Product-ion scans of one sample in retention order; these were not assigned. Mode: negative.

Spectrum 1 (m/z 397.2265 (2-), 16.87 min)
55.016=48, 59.181=55, 59.884=50, 60.789=91, 72.490=46, 77.069=55, 96.959=332, 122.975=82, 146.748=57, 216.015=137, 216.040=221, 339.197=83, 376.985=84, 397.227=999

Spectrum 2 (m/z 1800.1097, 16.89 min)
127.076=425, 139.060=356, 177.077=384, 188.221=417, 218.938=999, 244.361=454, 758.903=438, 1800.129=804

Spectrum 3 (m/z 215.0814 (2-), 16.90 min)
59.022=145, 61.007=334, 62.435=141, 95.958=159, 116.994=239, 125.181=162, 125.873=285, 128.995=358, 137.149=177, 166.992=685, 182.859=231, 194.988=999, 195.006=260

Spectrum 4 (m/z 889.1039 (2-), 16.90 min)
151.071=81, 199.168=153, 219.390=104, 227.201=999, 228.206=111, 302.188=217, 320.212=91, 652.889=121, 659.863=105, 709.442=106, 774.997=219

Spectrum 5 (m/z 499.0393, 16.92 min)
50.852=90, 60.876=190, 65.744=94, 66.793=128, 108.311=104, 206.633=103, 213.014=121, 215.283=874, 223.645=107, 302.192=114, 453.032=999

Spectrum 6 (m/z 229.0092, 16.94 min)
229.009=999

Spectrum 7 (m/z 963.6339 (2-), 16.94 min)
143.132=190, 189.963=190, 203.476=183, 210.017=674, 217.193=270, 217.215=748, 225.186=390, 227.202=999, 327.797=233, 362.064=204, 687.664=212, 849.547=282, 1137.217=204, 1913.687=288

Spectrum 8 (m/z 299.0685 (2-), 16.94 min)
60.652=53, 68.994=42, 204.989=45, 213.015=96, 218.839=109, 232.984=49, 238.993=56, 240.955=44, 249.819=47, 257.022=999, 278.984=415, 299.068=479

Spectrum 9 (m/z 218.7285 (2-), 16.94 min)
53.187=172, 59.510=173, 60.649=235, 61.459=188, 66.091=173, 132.989=303, 139.868=173, 156.981=164, 170.987=542, 178.992=610, 184.243=203, 190.991=361, 198.981=999, 198.999=534

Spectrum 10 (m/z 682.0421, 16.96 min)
61.008=662, 213.015=782, 218.895=337, 383.211=342, 453.031=999

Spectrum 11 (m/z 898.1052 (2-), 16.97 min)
150.226=170, 155.763=188, 196.910=173, 199.170=279, 216.895=669, 227.202=999, 285.434=178, 366.929=210, 614.310=165, 630.985=204, 653.216=206, 679.407=257, 784.002=246, 841.796=171

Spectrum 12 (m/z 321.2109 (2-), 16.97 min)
53.001=25, 61.001=52, 61.004=32, 64.049=24, 70.188=22, 70.272=21, 78.958=29, 96.959=430, 104.879=26, 107.409=23, 148.206=23, 240.989=32, 252.989=42, 254.987=77, 260.998=33, 272.996=41, 280.981=53, 300.990=63, 321.210=999

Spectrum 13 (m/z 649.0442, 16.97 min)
51.942=130, 60.998=180, 61.000=183, 63.985=127, 75.092=117, 80.116=120, 123.905=136, 133.859=112, 164.134=121, 174.003=157, 289.869=130, 435.021=261, 551.983=136, 649.045=999

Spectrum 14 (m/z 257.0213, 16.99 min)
61.007=107, 140.995=96, 156.815=58, 213.014=999, 216.989=275, 220.055=65, 221.842=87, 228.988=97, 236.996=153, 257.022=447

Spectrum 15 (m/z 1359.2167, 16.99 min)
108.255=315, 118.177=379, 157.842=397, 302.190=999

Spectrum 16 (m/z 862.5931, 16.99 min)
61.004=487, 109.924=343, 118.839=418, 156.087=325, 204.923=349, 213.014=999, 234.752=367, 594.387=409, 706.261=487

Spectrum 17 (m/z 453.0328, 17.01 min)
112.985=88, 143.011=223, 188.045=48, 189.125=49, 199.127=50, 213.014=405, 214.020=49, 233.281=53, 376.779=52, 453.035=999

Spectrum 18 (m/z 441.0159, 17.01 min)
61.007=91, 96.959=167, 144.965=47, 302.186=111, 441.017=999

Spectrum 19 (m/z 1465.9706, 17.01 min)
107.055=495, 218.840=999, 227.222=529, 341.792=551, 543.751=553, 861.112=505, 875.694=561, 1011.460=492

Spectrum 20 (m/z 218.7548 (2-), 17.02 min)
60.652=190, 100.874=149, 132.990=296, 154.992=155, 170.986=485, 178.992=601, 190.992=169, 198.982=999, 199.000=501, 225.688=192

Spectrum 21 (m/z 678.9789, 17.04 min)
61.011=69, 151.856=41, 166.992=999, 214.028=44, 302.245=45, 314.985=192, 678.983=176

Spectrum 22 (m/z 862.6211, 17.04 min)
61.000=695, 78.954=419, 213.014=999, 302.238=866, 462.651=411, 703.614=548, 764.568=483

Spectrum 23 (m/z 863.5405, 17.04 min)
60.996=557, 60.999=999, 152.006=470, 212.976=536, 213.014=817, 339.876=460, 374.686=425, 406.311=448, 575.778=570, 703.563=523

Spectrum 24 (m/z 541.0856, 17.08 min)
61.007=55, 195.024=87, 213.014=771, 257.005=44, 302.184=70, 497.096=999, 497.179=48

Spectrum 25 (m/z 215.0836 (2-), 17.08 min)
54.474=157, 80.553=139, 104.365=148, 116.995=143, 125.872=235, 128.995=330, 140.017=157, 166.992=545, 182.858=210, 194.987=999, 195.005=260, 197.117=333, 218.942=328

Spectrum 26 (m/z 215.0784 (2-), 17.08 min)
61.007=181, 61.010=196, 96.496=126, 116.994=160, 125.872=307, 128.995=195, 153.127=156, 166.992=701, 175.001=201, 194.740=156, 194.988=999, 195.006=273, 197.118=181, 218.907=123, 221.729=138

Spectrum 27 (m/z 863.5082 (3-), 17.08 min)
435.024=999

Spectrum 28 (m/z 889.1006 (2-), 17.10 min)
140.188=103, 199.172=153, 227.202=999, 447.083=107, 567.283=125, 601.399=127, 652.386=186, 667.976=116, 774.505=168

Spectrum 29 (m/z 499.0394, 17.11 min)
188.008=128, 204.204=140, 213.015=170, 271.129=156, 453.032=999

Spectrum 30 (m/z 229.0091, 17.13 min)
229.009=999

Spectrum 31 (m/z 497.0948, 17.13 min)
65.901=46, 83.100=40, 172.038=47, 195.024=98, 213.014=999, 217.210=185, 256.317=45, 257.005=63, 331.034=52, 479.579=53, 497.095=527

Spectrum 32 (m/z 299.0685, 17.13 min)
52.048=43, 56.003=51, 116.994=72, 147.173=42, 170.118=43, 181.107=42, 213.014=115, 218.832=129, 232.985=115, 253.254=59, 257.022=999, 259.001=58, 278.985=487, 299.068=593

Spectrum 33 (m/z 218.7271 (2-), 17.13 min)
54.246=129, 57.652=111, 90.434=135, 90.627=118, 113.710=157, 132.990=299, 151.032=130, 154.992=187, 170.986=329, 178.992=273, 198.982=999, 199.000=451

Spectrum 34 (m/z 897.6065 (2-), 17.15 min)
217.303=387, 217.327=744, 227.202=999, 242.405=239, 377.530=245, 679.404=410, 716.832=274, 996.329=268, 1493.241=255, 1694.389=264

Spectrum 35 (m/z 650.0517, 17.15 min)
59.069=331, 60.999=846, 262.837=296, 274.084=338, 650.045=999

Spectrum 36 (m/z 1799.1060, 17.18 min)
142.758=457, 150.586=306, 158.925=999, 176.935=393, 302.189=767, 336.285=337, 1455.297=566

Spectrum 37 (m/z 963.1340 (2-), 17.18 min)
210.018=703, 225.186=259, 227.202=999, 394.827=209, 704.207=358, 849.029=263, 849.522=490

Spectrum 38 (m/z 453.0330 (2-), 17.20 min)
58.508=47, 64.805=46, 85.587=45, 96.959=53, 143.010=242, 213.014=489, 217.937=134, 217.960=64, 239.011=83, 344.993=50, 453.035=999

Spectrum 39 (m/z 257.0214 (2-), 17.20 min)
59.523=53, 60.679=86, 92.054=53, 92.994=70, 167.551=57, 190.992=63, 213.014=999, 216.989=209, 217.922=104, 217.944=117, 225.441=55, 228.989=134, 236.996=111

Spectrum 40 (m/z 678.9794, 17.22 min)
61.011=75, 166.992=999, 314.987=184, 334.929=43, 427.500=45, 556.299=41, 678.979=119

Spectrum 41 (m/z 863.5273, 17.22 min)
165.998=345, 167.153=313, 213.014=999, 269.031=435, 287.705=369, 302.231=471, 354.069=335, 393.668=333, 596.359=393, 848.414=363

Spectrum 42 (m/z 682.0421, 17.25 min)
60.997=307, 61.000=319, 63.007=244, 119.891=245, 213.015=300, 239.994=272, 256.259=281, 453.033=999, 561.890=259, 682.048=316

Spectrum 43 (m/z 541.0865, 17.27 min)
195.024=93, 213.014=751, 215.052=48, 215.089=67, 302.231=62, 497.096=999

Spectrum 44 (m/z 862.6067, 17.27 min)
74.103=357, 142.950=301, 213.014=809, 218.938=999, 354.299=324, 382.387=341, 670.750=355

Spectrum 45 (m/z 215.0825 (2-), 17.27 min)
61.005=255, 61.008=236, 80.541=173, 119.882=155, 125.872=321, 128.995=316, 138.217=183, 153.128=162, 155.857=202, 166.992=917, 167.007=190, 186.999=162, 194.988=999, 195.006=262, 197.118=171, 201.159=160

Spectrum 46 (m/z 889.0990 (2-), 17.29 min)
149.878=129, 174.408=155, 199.169=150, 227.201=999, 228.205=160, 485.996=136, 698.412=152, 713.122=187, 774.500=162, 775.002=277, 889.093=310, 898.576=228, 1215.079=154

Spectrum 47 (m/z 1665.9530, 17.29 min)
216.885=999, 271.462=280, 608.317=279, 782.976=290, 1014.266=302

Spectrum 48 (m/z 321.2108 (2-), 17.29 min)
74.725=23, 75.812=20, 84.270=21, 96.959=450, 191.322=25, 201.156=22, 210.159=20, 240.990=34, 250.381=24, 252.988=26, 254.985=45, 280.982=52, 296.484=26, 300.989=47, 321.211=999

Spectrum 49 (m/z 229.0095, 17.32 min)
229.009=999

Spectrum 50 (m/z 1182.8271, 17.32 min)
111.139=443, 155.083=448, 197.128=557, 217.195=909, 217.219=999, 309.381=419, 493.862=501

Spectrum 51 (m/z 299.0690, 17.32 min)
213.015=85, 218.840=110, 232.984=65, 250.993=57, 257.022=999, 259.002=61, 278.985=465, 299.068=515

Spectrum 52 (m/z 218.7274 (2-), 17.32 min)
60.712=250, 63.399=162, 79.417=169, 89.888=159, 132.990=522, 154.992=170, 170.987=422, 178.992=525, 180.285=162, 181.558=155, 190.992=272, 198.982=999, 198.999=625

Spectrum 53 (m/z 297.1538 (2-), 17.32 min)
57.132=16, 60.710=22, 83.959=15, 85.535=15, 87.168=16, 92.927=27, 129.404=18, 158.974=19, 159.798=18, 183.012=77, 217.221=63, 228.989=21, 248.995=24, 256.985=61, 276.991=64, 297.153=999, 316.436=17

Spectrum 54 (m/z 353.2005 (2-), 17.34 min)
61.005=23, 61.009=41, 63.988=22, 79.956=25, 87.942=27, 93.504=21, 96.959=360, 104.039=21, 122.974=24, 219.988=25, 221.376=23, 236.935=20, 266.987=36, 312.992=41, 332.996=31, 353.201=999

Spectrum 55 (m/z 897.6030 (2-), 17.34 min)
131.132=224, 134.736=223, 175.646=214, 199.171=290, 211.571=231, 216.044=999, 227.201=979, 230.118=219, 478.344=245, 783.506=303, 944.985=277, 1280.916=260, 1773.538=284

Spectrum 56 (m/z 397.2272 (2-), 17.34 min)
60.708=101, 76.628=75, 96.959=384, 112.217=70, 120.008=60, 141.811=74, 217.332=206, 249.000=80, 356.986=114, 376.983=73, 397.227=999

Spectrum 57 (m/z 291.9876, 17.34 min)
228.025=999, 291.987=954

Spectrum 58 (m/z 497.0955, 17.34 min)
50.055=48, 126.849=44, 171.983=73, 175.077=42, 195.023=73, 213.014=999, 257.002=50, 298.783=47, 302.196=74, 497.095=453

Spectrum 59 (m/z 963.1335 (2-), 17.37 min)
146.287=225, 146.300=246, 210.018=902, 227.202=999, 582.432=227, 735.932=273, 849.022=500, 1573.689=235

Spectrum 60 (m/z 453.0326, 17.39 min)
112.985=112, 143.010=208, 187.191=49, 213.014=468, 239.011=68, 453.033=999

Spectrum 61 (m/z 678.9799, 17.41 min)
166.992=999, 314.987=221, 678.983=114

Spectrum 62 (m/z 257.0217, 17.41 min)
92.995=89, 173.124=65, 192.987=68, 213.014=999, 216.990=254, 228.989=125, 231.023=95, 239.227=72, 247.116=68

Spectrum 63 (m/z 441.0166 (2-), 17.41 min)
60.825=48, 60.827=66, 63.896=41, 96.959=128, 111.318=41, 123.535=41, 215.650=164, 215.675=71, 302.235=51, 441.017=999

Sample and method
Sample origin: Mus musculus
Acquired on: Thermo Q Exactive HF-X Orbitrap
Study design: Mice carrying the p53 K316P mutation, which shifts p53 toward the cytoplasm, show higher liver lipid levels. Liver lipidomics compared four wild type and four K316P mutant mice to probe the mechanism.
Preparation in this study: Flash-frozen liver crushed, extracted with water/methanol/MTBE with EquiSplash internal standard, reconstituted in IPA; RP C18 BEH LC, positive/negative switching, top 5 DDA on Q Exactive.
Method: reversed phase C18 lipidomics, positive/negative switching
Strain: C57BL/6J
Genotype: p53 K316P mutant
Extract: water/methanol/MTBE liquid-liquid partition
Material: liver
Project: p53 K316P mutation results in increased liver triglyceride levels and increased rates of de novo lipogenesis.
